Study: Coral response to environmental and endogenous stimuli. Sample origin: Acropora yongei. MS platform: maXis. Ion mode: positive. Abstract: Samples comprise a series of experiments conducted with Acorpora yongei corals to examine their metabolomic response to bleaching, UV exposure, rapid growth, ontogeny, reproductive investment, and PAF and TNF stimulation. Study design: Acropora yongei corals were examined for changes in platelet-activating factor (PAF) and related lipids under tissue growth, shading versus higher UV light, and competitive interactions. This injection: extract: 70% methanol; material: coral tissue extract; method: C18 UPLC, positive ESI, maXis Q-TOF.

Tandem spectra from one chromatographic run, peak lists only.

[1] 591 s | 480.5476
mz, RelativeIntensity [%]
150.068, 5
157.976, 5
208.941, 5
214.253, 4
244.968, 5
255.282, 5
256.297, 4
264.136, 4
265.101, 5
270.321, 4
284.909, 5
319.228, 5
343.212, 5
347.070, 4
348.152, 4
393.194, 5
393.300, 4
425.176, 6
446.412, 5
454.280, 6
477.326, 5
480.550, 100

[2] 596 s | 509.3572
mz, RelativeIntensity [%]
223.090, 18
238.909, 14
244.265, 14
257.270, 19
260.889, 15
281.173, 15
282.312, 20
289.175, 13
303.151, 13
326.110, 22
352.155, 16
371.160, 16
373.199, 12
421.233, 13
464.247, 19
465.371, 12
466.380, 19
469.329, 13
491.301, 14
507.291, 20
507.332, 16
509.362, 100

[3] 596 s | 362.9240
mz, RelativeIntensity [%]
90.974, 97
91.051, 78
158.964, 97
226.952, 57
230.059, 34
232.058, 57
275.195, 75
292.232, 63
304.226, 83
319.193, 83
325.352, 100
329.287, 49
335.236, 48
361.215, 97
361.238, 52

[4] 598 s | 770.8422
mz, RelativeIntensity [%]
129.995, 19
158.961, 43
184.072, 50
190.990, 16
200.953, 19
226.952, 100
227.951, 22
294.943, 52
336.947, 17
337.926, 14
338.186, 14
352.913, 16
362.928, 67
399.226, 15
430.909, 45
432.862, 16
481.844, 14
546.036, 15
566.808, 15
568.837, 14
586.005, 15
599.411, 14

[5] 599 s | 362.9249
mz, RelativeIntensity [%]
90.975, 77
107.050, 51
122.988, 31
123.081, 48
146.099, 32
147.010, 70
150.124, 96
158.967, 100
174.088, 64
182.894, 39
226.957, 57
230.054, 63
232.061, 47
233.074, 42
251.202, 29
266.155, 36
308.147, 35
345.224, 44
348.159, 65
359.947, 44
360.373, 46
361.243, 61

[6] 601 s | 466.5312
mz, RelativeIntensity [%]
90.988, 9
107.963, 10
158.963, 7
174.125, 8
180.076, 8
190.093, 8
195.105, 7
223.102, 6
232.901, 7
239.966, 7
242.287, 9
251.089, 8
254.865, 8
293.311, 7
329.171, 7
336.159, 8
342.162, 6
364.211, 7
379.185, 6
411.241, 7
448.799, 6
466.533, 100

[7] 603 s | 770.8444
mz, RelativeIntensity [%]
158.965, 20
184.071, 18
200.952, 30
205.755, 19
226.950, 100
232.920, 17
285.939, 22
289.131, 20
294.934, 21
301.141, 15
324.147, 18
338.967, 17
362.932, 38
363.917, 17
430.910, 31
430.955, 19
431.907, 15
432.872, 21
496.827, 16
501.928, 17
641.836, 16
767.579, 15

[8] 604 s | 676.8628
mz, RelativeIntensity [%]
132.987, 10
150.125, 13
200.952, 100
200.981, 11
220.920, 10
221.124, 10
226.949, 39
260.925, 13
268.940, 10
268.968, 11
307.110, 13
336.928, 28
352.906, 10
365.241, 15
404.918, 10
404.926, 24
445.282, 11
456.153, 10
508.889, 14
537.381, 11
674.590, 10
674.690, 10

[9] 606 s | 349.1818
mz, RelativeIntensity [%]
107.972, 11
195.114, 9
216.919, 7
305.168, 3
347.177, 5
349.185, 100

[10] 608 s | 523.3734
mz, RelativeIntensity [%]
158.961, 9
159.966, 8
177.172, 9
184.886, 9
216.916, 7
221.912, 11
226.949, 19
247.132, 8
249.899, 8
272.959, 12
284.850, 8
339.166, 10
371.165, 10
383.157, 8
385.182, 7
387.341, 9
432.235, 8
465.355, 8
467.267, 10
520.652, 9
521.315, 15
523.377, 100

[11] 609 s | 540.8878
mz, RelativeIntensity [%]
90.975, 13
134.018, 19
135.005, 30
136.004, 15
146.984, 14
147.116, 16
153.058, 17
158.966, 27
200.952, 100
201.953, 14
226.948, 13
229.048, 13
239.958, 16
243.942, 18
271.009, 18
297.217, 14
306.205, 15
320.855, 15
403.194, 13
470.378, 16
488.787, 16
539.360, 15

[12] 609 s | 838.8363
mz, RelativeIntensity [%]
158.964, 26
200.949, 18
226.950, 100
227.962, 25
261.109, 14
266.104, 15
294.937, 35
362.928, 76
365.904, 15
366.193, 17
393.298, 43
394.304, 14
404.910, 17
430.917, 57
438.914, 17
498.896, 24
504.884, 16
524.384, 25
566.890, 27
715.774, 16
766.489, 18
791.500, 16
